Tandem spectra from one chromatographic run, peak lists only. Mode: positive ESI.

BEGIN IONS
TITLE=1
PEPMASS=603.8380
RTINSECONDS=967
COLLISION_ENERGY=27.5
57.0702 889
71.0855 952
81.0698 999
82.0108 521
83.0858 739
126.9963 620
326.0058 693
354.2708 783
END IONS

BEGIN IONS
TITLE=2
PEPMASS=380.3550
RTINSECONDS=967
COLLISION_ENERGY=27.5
54.0021 194
75.8745 207
89.0595 999
98.0662 237
133.0852 363
140.8441 255
195.1225 347
297.1558 283
344.2775 270
END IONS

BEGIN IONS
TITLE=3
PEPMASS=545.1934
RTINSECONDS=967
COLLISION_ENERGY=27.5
53.4680 744
80.6683 769
91.8074 950
97.9598 999
107.2844 779
108.0557 874
114.5393 906
122.0362 972
127.5012 873
END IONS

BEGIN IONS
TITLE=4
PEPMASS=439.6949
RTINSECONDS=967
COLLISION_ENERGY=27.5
50.9201 622
87.0440 833
89.0599 999
147.1577 706
335.9510 743
436.2104 966
END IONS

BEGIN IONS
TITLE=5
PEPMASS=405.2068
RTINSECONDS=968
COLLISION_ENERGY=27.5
57.9839 782
58.0344 798
69.0697 871
82.0734 779
109.1290 853
130.0637 897
156.9906 999
END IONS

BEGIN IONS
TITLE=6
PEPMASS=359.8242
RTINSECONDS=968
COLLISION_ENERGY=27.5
51.3308 682
51.7883 744
53.8433 695
57.4355 735
59.1491 841
65.3861 753
69.1781 832
75.9886 915
142.6507 942
145.0657 948
228.3247 990
314.1959 999
END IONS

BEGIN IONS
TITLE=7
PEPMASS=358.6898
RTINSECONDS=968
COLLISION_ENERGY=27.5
50.6393 667
68.6220 791
73.6832 809
76.9423 902
95.6098 848
113.7752 842
159.5501 866
162.7179 937
176.0354 837
233.3726 999
END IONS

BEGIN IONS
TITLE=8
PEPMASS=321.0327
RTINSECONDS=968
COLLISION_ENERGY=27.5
53.5563 735
91.1489 917
97.8270 948
109.3793 941
127.0878 923
130.0247 853
130.6183 853
229.5358 999
END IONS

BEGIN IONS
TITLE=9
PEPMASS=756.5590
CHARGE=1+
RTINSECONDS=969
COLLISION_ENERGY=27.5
86.0963 35
184.0731 999
571.5496 43
END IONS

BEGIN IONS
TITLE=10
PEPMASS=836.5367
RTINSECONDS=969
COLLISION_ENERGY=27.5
86.0963 62
184.0731 999
185.0766 372
186.0775 309
187.0809 55
651.5345 56
END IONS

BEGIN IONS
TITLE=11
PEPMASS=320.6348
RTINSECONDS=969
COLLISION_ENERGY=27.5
66.6646 667
72.4681 647
120.3894 788
145.4626 902
254.4711 879
273.7584 999
END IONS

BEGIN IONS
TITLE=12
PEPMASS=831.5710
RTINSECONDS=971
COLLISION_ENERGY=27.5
86.0962 49
184.0728 999
END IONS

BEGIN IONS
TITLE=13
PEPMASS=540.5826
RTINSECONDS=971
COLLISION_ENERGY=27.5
58.0215 360
89.0596 999
107.0132 381
120.9450 427
133.0857 826
319.1714 427
END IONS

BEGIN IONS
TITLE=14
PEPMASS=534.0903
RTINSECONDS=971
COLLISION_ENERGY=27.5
60.0056 493
65.0171 491
105.0003 788
106.9962 999
307.0367 600
388.2874 661
459.0514 806
464.9583 653
489.8799 706
511.0948 683
END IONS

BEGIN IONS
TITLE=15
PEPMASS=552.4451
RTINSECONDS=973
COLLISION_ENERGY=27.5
68.9321 186
122.9042 207
143.9872 264
216.2535 248
242.0743 229
337.2722 999
411.2867 286
425.4863 250
END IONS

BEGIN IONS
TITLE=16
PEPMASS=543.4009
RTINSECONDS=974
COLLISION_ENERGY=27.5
69.0162 554
78.1041 695
81.0156 596
89.0595 796
119.9894 661
165.1375 741
425.4427 999
END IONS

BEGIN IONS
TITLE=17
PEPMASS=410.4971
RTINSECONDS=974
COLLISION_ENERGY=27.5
63.9968 879
83.9882 829
262.7802 925
401.8517 999
END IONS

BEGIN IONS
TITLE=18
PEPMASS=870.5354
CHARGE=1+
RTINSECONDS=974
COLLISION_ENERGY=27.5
71.0730 36
86.0962 555
162.9554 999
184.0726 305
550.3276 49
811.4634 43
END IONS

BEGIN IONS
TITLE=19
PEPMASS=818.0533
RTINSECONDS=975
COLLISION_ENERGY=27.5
86.0963 98
146.9814 66
184.0730 999
185.0766 84
645.4819 68
646.4878 32
END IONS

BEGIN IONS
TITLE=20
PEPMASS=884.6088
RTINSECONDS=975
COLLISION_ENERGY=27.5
86.0964 51
184.0730 999
185.0769 37
END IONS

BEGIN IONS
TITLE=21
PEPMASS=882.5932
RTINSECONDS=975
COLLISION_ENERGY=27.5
86.0963 42
184.0730 999
END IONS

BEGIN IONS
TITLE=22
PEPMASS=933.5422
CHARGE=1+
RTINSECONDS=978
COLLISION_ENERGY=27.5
57.0702 33
95.0854 35
184.0731 309
265.0085 48
283.0182 999
651.5344 68
673.5154 113
END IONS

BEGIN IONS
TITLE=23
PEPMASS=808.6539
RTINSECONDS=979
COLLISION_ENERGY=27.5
86.0963 37
184.0730 999
185.0766 215
186.0773 79
END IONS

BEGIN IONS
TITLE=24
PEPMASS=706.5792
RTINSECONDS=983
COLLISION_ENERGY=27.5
184.0729 999
END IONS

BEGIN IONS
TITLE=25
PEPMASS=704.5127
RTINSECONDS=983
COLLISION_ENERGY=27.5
86.0963 33
184.0730 999
185.0765 114
END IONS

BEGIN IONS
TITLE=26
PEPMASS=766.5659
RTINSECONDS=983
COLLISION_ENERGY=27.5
81.0699 49
83.0854 31
86.0963 61
91.0539 31
95.0853 37
184.0730 999
185.0765 86
186.0778 30
625.5101 104
END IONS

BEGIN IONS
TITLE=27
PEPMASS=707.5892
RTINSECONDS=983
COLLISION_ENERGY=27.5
184.0730 999
185.0765 160
END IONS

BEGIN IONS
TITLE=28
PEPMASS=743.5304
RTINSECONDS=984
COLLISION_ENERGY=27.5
86.0963 110
162.9555 97
164.9540 42
184.0730 999
185.0765 92
571.5477 40
602.5122 38
END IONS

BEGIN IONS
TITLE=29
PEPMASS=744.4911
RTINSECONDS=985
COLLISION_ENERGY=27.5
86.0963 76
162.9554 112
184.0730 999
END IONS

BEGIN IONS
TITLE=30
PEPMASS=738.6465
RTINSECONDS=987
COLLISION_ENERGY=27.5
86.0962 32
184.0730 999
END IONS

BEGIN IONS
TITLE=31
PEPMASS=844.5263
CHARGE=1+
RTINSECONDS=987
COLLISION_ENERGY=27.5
69.0334 32
86.0963 586
162.9552 999
184.0730 287
264.2675 91
661.4561 39
785.4453 111
END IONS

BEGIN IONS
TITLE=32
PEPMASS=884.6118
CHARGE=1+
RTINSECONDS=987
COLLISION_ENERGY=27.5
86.0963 38
184.0730 999
END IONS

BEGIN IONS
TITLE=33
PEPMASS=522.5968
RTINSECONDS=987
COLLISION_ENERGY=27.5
58.0628 17
58.0661 43
184.0728 15
522.5963 999
END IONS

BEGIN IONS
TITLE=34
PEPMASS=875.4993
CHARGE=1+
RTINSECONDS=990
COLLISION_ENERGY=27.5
66.9070 40
184.0728 184
223.9717 753
367.1936 999
368.1966 785
457.9655 44
615.5344 69
659.2762 48
714.0490 50
715.3049 57
END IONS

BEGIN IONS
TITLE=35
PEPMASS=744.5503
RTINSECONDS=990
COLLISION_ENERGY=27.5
86.0964 51
184.0730 999
END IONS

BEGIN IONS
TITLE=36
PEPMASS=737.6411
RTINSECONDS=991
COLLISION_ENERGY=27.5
86.0963 34
184.0729 999
END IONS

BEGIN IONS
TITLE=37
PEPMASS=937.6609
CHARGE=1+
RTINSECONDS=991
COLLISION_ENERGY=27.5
60.0810 36
102.1276 999
184.0730 136
651.5347 32
END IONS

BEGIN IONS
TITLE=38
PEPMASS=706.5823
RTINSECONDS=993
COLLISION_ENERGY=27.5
86.0963 32
184.0730 999
185.0765 59
186.0773 40
END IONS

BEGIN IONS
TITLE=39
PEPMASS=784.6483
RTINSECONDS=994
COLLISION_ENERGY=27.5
86.0963 41
184.0730 999
185.0765 244
186.0773 89
END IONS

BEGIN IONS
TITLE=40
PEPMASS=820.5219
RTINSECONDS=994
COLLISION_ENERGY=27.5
86.0963 63
162.9553 42
184.0730 999
END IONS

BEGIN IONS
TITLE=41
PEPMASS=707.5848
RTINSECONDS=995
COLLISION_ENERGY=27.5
86.0962 30
184.0730 999
185.0765 166
END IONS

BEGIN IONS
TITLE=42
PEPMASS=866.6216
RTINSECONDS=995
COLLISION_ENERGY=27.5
86.0963 57
184.0730 999
END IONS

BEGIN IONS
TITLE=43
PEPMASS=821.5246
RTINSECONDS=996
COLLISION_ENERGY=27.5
86.0963 72
162.9554 53
184.0730 999
185.0766 88
END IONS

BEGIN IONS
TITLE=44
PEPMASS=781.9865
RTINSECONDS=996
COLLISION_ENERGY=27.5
86.0963 36
184.0730 999
END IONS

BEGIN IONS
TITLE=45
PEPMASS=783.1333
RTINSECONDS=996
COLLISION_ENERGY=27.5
86.0963 43
184.0730 999
END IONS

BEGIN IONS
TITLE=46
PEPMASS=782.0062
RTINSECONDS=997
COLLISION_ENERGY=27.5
86.0963 50
184.0730 999
END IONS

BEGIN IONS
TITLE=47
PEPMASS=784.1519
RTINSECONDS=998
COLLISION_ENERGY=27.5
86.0963 41
184.0730 999
185.0766 149
END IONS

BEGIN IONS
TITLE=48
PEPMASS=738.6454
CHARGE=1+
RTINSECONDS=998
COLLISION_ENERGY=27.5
86.0963 31
184.0730 999
END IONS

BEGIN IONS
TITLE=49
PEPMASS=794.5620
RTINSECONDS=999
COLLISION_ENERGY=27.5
86.0963 71
146.9814 38
184.0730 999
185.0768 48
387.2888 36
END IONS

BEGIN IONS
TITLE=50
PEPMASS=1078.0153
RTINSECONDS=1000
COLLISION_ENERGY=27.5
346.9480 881
603.0886 901
646.6732 999
774.8460 771
833.3503 875
END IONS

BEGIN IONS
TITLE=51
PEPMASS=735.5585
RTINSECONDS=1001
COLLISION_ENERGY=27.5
86.0963 42
184.0730 999
185.0766 348
186.0773 257
187.0810 34
END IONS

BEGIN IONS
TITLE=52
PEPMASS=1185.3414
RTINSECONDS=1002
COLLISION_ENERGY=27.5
86.0961 117
146.9821 62
184.0732 999
185.0772 33
242.2354 31
490.0062 34
563.4785 33
621.4846 53
697.2833 34
1119.4464 35
END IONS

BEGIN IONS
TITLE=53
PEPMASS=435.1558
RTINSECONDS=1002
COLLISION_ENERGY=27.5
63.9275 889
101.8603 987
155.1797 999
347.9180 981
END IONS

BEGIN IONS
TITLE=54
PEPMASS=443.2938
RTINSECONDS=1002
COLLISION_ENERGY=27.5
50.9960 679
51.7311 659
59.7441 790
65.3524 787
75.5459 939
91.8129 757
103.0016 835
103.4550 839
104.6573 815
109.2388 936
115.6910 845
124.7442 832
143.6647 841
197.3185 999
END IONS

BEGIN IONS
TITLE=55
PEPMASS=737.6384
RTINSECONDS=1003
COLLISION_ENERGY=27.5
86.0963 31
184.0730 999
END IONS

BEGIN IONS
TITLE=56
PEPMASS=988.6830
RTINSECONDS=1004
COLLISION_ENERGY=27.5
60.0810 48
102.1275 999
END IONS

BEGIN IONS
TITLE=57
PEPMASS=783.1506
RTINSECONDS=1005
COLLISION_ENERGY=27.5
86.0962 43
184.0730 999
185.0764 36
END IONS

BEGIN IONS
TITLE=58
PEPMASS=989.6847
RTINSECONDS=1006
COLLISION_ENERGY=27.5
60.0810 42
102.1275 999
103.1308 118
END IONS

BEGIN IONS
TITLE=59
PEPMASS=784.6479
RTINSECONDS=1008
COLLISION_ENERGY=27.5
86.0963 42
184.0730 999
185.0766 238
186.0775 87
END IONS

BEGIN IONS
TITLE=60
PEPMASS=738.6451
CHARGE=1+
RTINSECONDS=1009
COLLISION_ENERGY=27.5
86.0963 33
184.0730 999
END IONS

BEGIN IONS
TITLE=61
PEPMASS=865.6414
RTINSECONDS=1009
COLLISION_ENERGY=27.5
60.0810 35
81.0698 41
95.0852 37
102.1276 999
184.0732 74
623.5024 302
END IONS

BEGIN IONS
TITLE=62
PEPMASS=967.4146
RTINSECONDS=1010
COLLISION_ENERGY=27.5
93.8794 449
96.0738 410
113.9372 466
124.9994 491
153.8646 535
180.0694 558
184.0736 546
245.9122 460
301.0012 999
437.4287 521
512.2407 542
744.0002 541
END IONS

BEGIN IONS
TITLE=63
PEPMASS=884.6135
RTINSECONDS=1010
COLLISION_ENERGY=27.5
86.0963 41
184.0730 999
END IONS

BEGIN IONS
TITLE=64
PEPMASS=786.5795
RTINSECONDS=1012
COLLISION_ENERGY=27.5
86.0963 61
120.9659 217
164.0080 316
184.0730 999
185.0766 352
186.0774 362
187.0808 73
623.5028 90
645.4838 389
646.4868 45
743.4602 34
END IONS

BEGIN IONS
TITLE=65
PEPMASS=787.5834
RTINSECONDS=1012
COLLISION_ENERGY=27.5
81.0697 40
86.0964 58
95.0853 39
109.1009 35
120.9659 511
145.9976 47
164.0079 669
184.0730 967
185.0766 320
186.0774 310
187.0807 94
416.2246 33
488.2243 40
624.5048 239
645.4816 60
646.4871 999
647.4941 49
744.4623 84
END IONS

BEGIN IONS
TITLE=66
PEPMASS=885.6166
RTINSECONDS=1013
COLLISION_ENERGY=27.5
86.0962 47
184.0729 999
185.0762 95
END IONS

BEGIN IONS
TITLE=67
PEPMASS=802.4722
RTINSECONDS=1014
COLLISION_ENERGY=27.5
179.9819 234
184.0730 999
367.1936 399
END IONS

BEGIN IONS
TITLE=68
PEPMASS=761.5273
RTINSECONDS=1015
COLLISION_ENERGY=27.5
86.0963 44
184.0730 999
185.0765 303
186.0773 188
END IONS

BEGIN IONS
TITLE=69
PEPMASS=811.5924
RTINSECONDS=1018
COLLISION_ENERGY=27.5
86.0963 52
184.0730 999
185.0766 319
186.0774 198
341.3040 79
627.5338 45
671.5005 32
END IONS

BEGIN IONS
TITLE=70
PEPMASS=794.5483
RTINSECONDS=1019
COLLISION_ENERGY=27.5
81.0698 32
86.0963 68
93.0697 33
95.0853 36
184.0730 999
185.0766 391
186.0774 332
187.0808 54
652.5272 37
653.5306 70
END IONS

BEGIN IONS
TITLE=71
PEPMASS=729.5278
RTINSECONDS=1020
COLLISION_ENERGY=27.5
86.0963 37
184.0730 999
END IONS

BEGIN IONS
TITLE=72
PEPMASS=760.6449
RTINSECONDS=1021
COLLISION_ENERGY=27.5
86.0963 38
184.0730 999
185.0765 255
186.0774 110
END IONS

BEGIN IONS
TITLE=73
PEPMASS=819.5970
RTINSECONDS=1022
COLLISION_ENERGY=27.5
86.0963 43
184.0730 999
185.0765 68
186.0773 42
END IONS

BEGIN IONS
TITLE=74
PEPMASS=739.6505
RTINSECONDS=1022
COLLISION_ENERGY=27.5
86.0963 32
95.0854 35
184.0730 999
185.0767 123
239.2359 37
551.5023 224
END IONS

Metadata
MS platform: Thermo Q Exactive Orbitrap
Method: positive mode
Run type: pooled QC
Sample: treatment: Control Diet; sample source: Heart; material: Heart; genotype: WT
Data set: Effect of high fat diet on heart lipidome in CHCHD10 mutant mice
